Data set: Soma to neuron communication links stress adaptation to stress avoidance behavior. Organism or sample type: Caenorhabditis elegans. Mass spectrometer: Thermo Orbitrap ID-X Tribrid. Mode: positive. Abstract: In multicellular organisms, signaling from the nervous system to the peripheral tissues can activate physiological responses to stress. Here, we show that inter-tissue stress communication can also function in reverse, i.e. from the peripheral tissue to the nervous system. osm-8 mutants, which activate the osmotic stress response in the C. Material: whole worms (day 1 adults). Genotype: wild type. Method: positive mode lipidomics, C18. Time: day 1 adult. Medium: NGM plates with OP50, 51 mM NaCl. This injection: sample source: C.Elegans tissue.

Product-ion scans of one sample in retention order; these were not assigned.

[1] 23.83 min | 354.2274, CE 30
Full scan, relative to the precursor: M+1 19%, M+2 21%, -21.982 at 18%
strong (>30%): 65.6021 105.4048 221.1166

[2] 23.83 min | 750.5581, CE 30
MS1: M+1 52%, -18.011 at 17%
strong (>30%): 88.1119
weak (<5%): 109.0892 363.9843 421.6890 606.8822 728.6443

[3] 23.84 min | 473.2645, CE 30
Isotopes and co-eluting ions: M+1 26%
strong (>30%): 59.0603
medium (5-30%): 77.9315 107.0049 126.8851

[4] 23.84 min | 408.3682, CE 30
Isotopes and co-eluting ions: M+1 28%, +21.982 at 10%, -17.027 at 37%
strong (>30%): 78.0242 97.6180 157.3704 159.6859 195.1217

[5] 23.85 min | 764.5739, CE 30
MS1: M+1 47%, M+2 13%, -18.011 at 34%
strong (>30%): 102.1276
weak (<5%): 89.5844 127.4842 139.5548 191.4076

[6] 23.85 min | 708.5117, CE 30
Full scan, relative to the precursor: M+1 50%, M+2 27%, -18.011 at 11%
strong (>30%): 443.9075 465.1473 495.2664 545.1517 551.3289 607.3893
medium (5-30%): 130.1451

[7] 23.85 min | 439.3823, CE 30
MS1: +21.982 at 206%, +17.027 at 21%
strong (>30%): 57.0012 239.1485 293.1516 308.1853

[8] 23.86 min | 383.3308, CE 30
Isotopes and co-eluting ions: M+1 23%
strong (>30%): 383.3292
medium (5-30%): 50.9685 58.0317 102.0773

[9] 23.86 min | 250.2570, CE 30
strong (>30%): 118.1229 119.1260 132.1383 133.1417
medium (5-30%): 107.9664

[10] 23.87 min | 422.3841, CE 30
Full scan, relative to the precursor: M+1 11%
strong (>30%): 57.7022 99.2041 151.2360 195.1205 248.4958 267.3637 361.3712

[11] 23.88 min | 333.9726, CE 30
strong (>30%): 59.9764 104.9921 110.9580 190.1837

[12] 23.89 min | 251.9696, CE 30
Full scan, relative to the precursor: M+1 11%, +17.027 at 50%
strong (>30%): 102.1275
medium (5-30%): 62.6667 80.3639 84.7641 133.8399
